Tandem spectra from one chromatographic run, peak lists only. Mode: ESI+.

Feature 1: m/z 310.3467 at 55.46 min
strong (>30%): 292.3260 293.2696
medium (5-30%): 151.9318 155.0787 169.1490 170.1414 194.9912 198.0766 204.2198 212.1493 222.2508 227.2705 232.2761 237.2739 239.3022 240.2195 250.1492 264.1688 265.2621 268.2301 274.2815 275.3080 278.3036 281.1342 282.1506 290.2925 294.1997 300.6971

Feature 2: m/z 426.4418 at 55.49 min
strong (>30%): 408.4089 409.3339
medium (5-30%): 102.1362 239.2986 259.2026 267.1420 313.2278 367.3560 368.4071 381.8221 391.4096 395.7075 396.4807 397.3943 417.8827
weak (<5%): 171.1389 203.1928 216.2671 218.0167 219.1794 314.3584 338.6973 352.4040 356.3934 366.3623 380.4661 400.4340 411.0353

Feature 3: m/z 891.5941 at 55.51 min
strong (>30%): 631.7504 760.7675 780.7449 806.7024 833.7772 873.7817
medium (5-30%): 343.3853 386.7370 577.5105 583.4520 595.2764 607.2692 653.5626 747.7209 754.8459 759.7391 761.6753 804.6628 805.7003 809.7740 815.6453 831.8247 832.7726 855.7720 856.7500 859.8595 872.9567 874.7997

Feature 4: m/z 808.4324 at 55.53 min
strong (>30%): 184.0497 628.7292 749.6216
medium (5-30%): 603.6996 625.6342 630.8182 646.7916 748.5504
weak (<5%): 222.1317 522.4994 552.4688 616.7079 623.8236 624.7222 629.6550 710.6241 750.4459 790.0970 790.8824

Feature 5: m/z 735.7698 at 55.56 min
strong (>30%): 184.0728 368.3875 369.3918
medium (5-30%): 185.0763 186.0775
weak (<5%): 144.8459 462.9682 513.0049 520.1655 585.8772 706.1172

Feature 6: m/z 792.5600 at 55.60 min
strong (>30%): 607.6083
medium (5-30%): 183.9832 605.5972 606.6586 651.6305 733.5345
weak (<5%): 608.6948 609.6095 749.5868 774.6383 775.5697

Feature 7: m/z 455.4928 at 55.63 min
strong (>30%): 116.0220 201.1039 218.1384 438.4346 439.4647
medium (5-30%): 149.0716 203.1576 219.1967 229.1743 310.8031 326.2483 344.4208 367.4288 369.3736 380.4188 382.4476 400.4436 420.5105 421.4590 422.4771 428.4872 447.9259
weak (<5%): 187.1414 205.2194 371.1534 385.3743 386.3878 429.4344

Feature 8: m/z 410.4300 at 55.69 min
strong (>30%): 340.3932 410.4353
weak (<5%): 102.0548 158.1538

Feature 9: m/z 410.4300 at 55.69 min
strong (>30%): 340.4096
medium (5-30%): 382.4207
weak (<5%): 102.0460 341.3115 392.4463 393.2940

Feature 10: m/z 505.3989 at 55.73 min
strong (>30%): 487.4370
medium (5-30%): 179.2333 221.1674 239.1909 283.1129 343.1503 355.1621 386.3949 447.3969 449.5394 469.4437 477.3549 488.4164
weak (<5%): 151.1940 193.2057 220.2306 236.1099 237.1457 238.0973 252.2861 266.2567 281.1420 291.3502 363.4351 387.3478 417.4565 448.4518 459.5627

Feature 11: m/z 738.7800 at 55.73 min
strong (>30%): 120.9660 164.0081 575.5026 597.4850
medium (5-30%): 145.9971 679.4644 695.4607
weak (<5%): 95.0857 97.1018 109.1008 121.1013 135.1163 146.9826 184.0730 237.2214 265.2546 336.6891 339.2908 413.2090 441.2360 526.5860 533.4883 555.4758 558.5641 615.5144

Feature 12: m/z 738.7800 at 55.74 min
strong (>30%): 369.4166 370.4130 597.5466 695.5402
medium (5-30%): 371.4265 598.5334 615.5572 679.5670 696.5748
weak (<5%): 164.0720 575.5261 614.5905 678.6931 680.6389 720.7645 721.6019

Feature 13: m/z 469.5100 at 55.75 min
strong (>30%): 451.4521 452.4644
medium (5-30%): 203.1036 217.2109 267.2519 321.3820 329.2884 330.2320 399.4818 409.2413 411.3711 412.4550 413.4058 423.2626 433.4186 434.4961 435.4446 437.3920 441.4217 453.3760
weak (<5%): 171.1303 257.1993 261.2719 311.2698 392.2816 396.4845 422.4553 428.2162

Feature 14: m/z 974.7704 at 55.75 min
strong (>30%): 439.2021 495.2654
medium (5-30%): 99.1253 107.1415 129.9156 134.8789 135.1702 340.0640 368.3840 383.1396 453.8177 513.8191 549.0856 551.3265
weak (<5%): 104.9625 106.8886 145.0543 145.1798 156.9779

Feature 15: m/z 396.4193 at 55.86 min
strong (>30%): 340.3295 352.3938
medium (5-30%): 324.2922 326.3586 336.3784 338.3673 378.2385 379.2795
weak (<5%): 312.3749 340.9317 353.1502 354.3811 360.4148 368.4531

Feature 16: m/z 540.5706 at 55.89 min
strong (>30%): 522.6022 523.4772
medium (5-30%): 268.2779 312.3341 504.7082 505.5407
weak (<5%): 284.3050 507.1967 521.5138

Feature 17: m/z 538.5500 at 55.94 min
strong (>30%): 520.6116 521.3243
medium (5-30%): 281.1335 282.2432 283.1734 505.2114 522.2829
weak (<5%): 284.2521 296.3565 300.2900 460.6585 464.4973 478.5585 502.5455 503.5432 504.3448 506.1431 508.6516

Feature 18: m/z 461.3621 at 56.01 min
strong (>30%): 85.0836 99.0525 141.0768 155.0504 289.1357 303.1018 307.1294 321.2285 443.4621
medium (5-30%): 113.0686 118.1201 149.0268 167.0000 288.3222 342.3870 343.3516 405.3958 442.5252 444.3595
weak (<5%): 123.1146 195.1673 205.1973 337.3982 373.3970 377.4203 391.3683 401.3882 403.2583

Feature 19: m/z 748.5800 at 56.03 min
strong (>30%): 184.0655 390.3329
medium (5-30%): 185.0358 186.0236 359.2855 388.2952 624.5789 730.5919
weak (<5%): 292.3342 361.3928 463.3230 464.3187 506.5371 563.7418 585.7806 586.7552 607.6854 623.7024 672.6769 690.7068 705.6931 731.6508

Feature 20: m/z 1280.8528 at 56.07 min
strong (>30%): 927.6110 928.5449 952.6569 983.7240 984.6047 1008.7310 1039.5746 1040.6195
medium (5-30%): 731.4509 732.4897 788.5782 817.5516 818.6324 844.6686 871.5378 872.4520 895.4257 896.5670 900.7150 926.7170 930.6465 951.5317 982.8938 986.8029 1007.9073 1064.8257 1096.7980 1120.8140

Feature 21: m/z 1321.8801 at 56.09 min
strong (>30%): 956.7430 1030.8354 1038.4403
medium (5-30%): 551.1115 655.1351 792.9382 801.8344 913.0298 940.8743 1029.7393 1037.4894 1119.0725 1259.9813 1262.9753 1264.0646 1302.7638 1304.2958
weak (<5%): 630.4293 954.7994 1011.8109 1261.8187

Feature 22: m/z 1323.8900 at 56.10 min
strong (>30%): 784.7239 958.0106 958.8733 959.9594 1010.8918 1120.9114 1235.1660 1305.8363
medium (5-30%): 352.0059 599.3987 689.6151 737.1781 762.3864 786.7313 808.8033 849.6478 936.5615 953.5725 975.7777 995.0542 1015.9941 1031.8245 1032.7657 1122.1115 1236.7549 1246.8124 1264.2687 1265.8878

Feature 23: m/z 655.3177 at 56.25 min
strong (>30%): 281.2797 636.6545 638.1060
medium (5-30%): 263.2498 340.0075
weak (<5%): 137.0906 314.3380 413.3832 524.6375 538.7053 597.6665 599.4946 618.6747 619.7232 638.9622

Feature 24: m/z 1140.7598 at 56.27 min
strong (>30%): 654.7612 806.5945
medium (5-30%): 438.5059 538.2217 603.6683 623.9047 747.7576 755.5098 808.0330 816.6721 903.5377 922.6115 959.9832 1008.8724 1079.7979 1081.9308 1093.8938 1097.9608 1110.8610 1122.8590
weak (<5%): 357.1727 489.2939 532.4092 554.3633 561.5465 579.5859 955.0359 1012.8126

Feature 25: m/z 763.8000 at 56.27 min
strong (>30%): 184.0729
medium (5-30%): 164.0080 185.0765 186.0773 382.4033 623.4964
weak (<5%): 120.9658 124.9990 162.9548 187.0809 578.5186 601.5159 622.4813 721.4753

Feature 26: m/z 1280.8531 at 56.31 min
strong (>30%): 927.3805 951.6237 983.4661 1039.5472
medium (5-30%): 675.3837 731.4673 761.5146 787.6304 817.6315 839.5000 843.6810 871.4052 873.7504 895.3723 899.7209 928.2036 929.6241 985.6594 1007.6847 1063.6354 1095.4333 1119.7607
weak (<5%): 619.2984 981.8209 1037.6803 1040.5752 1151.6498 1175.7487

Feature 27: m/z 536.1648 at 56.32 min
strong (>30%): 149.0447 281.0508 299.0613 415.0361
medium (5-30%): 167.0552 221.0841 223.0633 239.0946 341.0173 344.9760 359.0281
weak (<5%): 147.0653 225.0427 297.0818 326.9649 355.0697 503.1069

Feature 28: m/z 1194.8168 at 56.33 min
strong (>30%): 619.3347 675.3752 731.5193 785.3491 841.4696 897.3668
medium (5-30%): 563.3264 784.2192 787.5862 840.7821 843.6586 899.6851 952.9688 953.6396
weak (<5%): 620.3351 729.2483 732.3188 767.4177 782.7122 786.6556 823.4814 839.3340 842.6075 895.5541 898.2906 900.4313 954.7521 1009.4863

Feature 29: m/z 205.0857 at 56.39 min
strong (>30%): 149.0289
medium (5-30%): 131.0299 144.9039 164.1596 187.1656
weak (<5%): 84.0551 109.1267 143.1238 156.1061 196.0146

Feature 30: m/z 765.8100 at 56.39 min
strong (>30%): 120.9659 164.0079 184.0727 602.5213 624.5035
medium (5-30%): 95.0850 145.9977 327.1733 382.4035 383.4053 384.4088 601.5161 642.5075 667.4695 722.4755
weak (<5%): 106.8858 121.1010 135.0927 202.9090 243.8699 265.2538 283.9476 309.0155 329.2608 363.7748 459.2501 501.1969 623.5081

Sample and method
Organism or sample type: Homo sapiens
Acquired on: LTQ Orbitrap Velos
Time: 48 h
Treatment: mock infection
Method: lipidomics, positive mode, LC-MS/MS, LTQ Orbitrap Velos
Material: primary human airway epithelial cells
Extract: MPLEx chloroform/methanol, lipid phase
Title: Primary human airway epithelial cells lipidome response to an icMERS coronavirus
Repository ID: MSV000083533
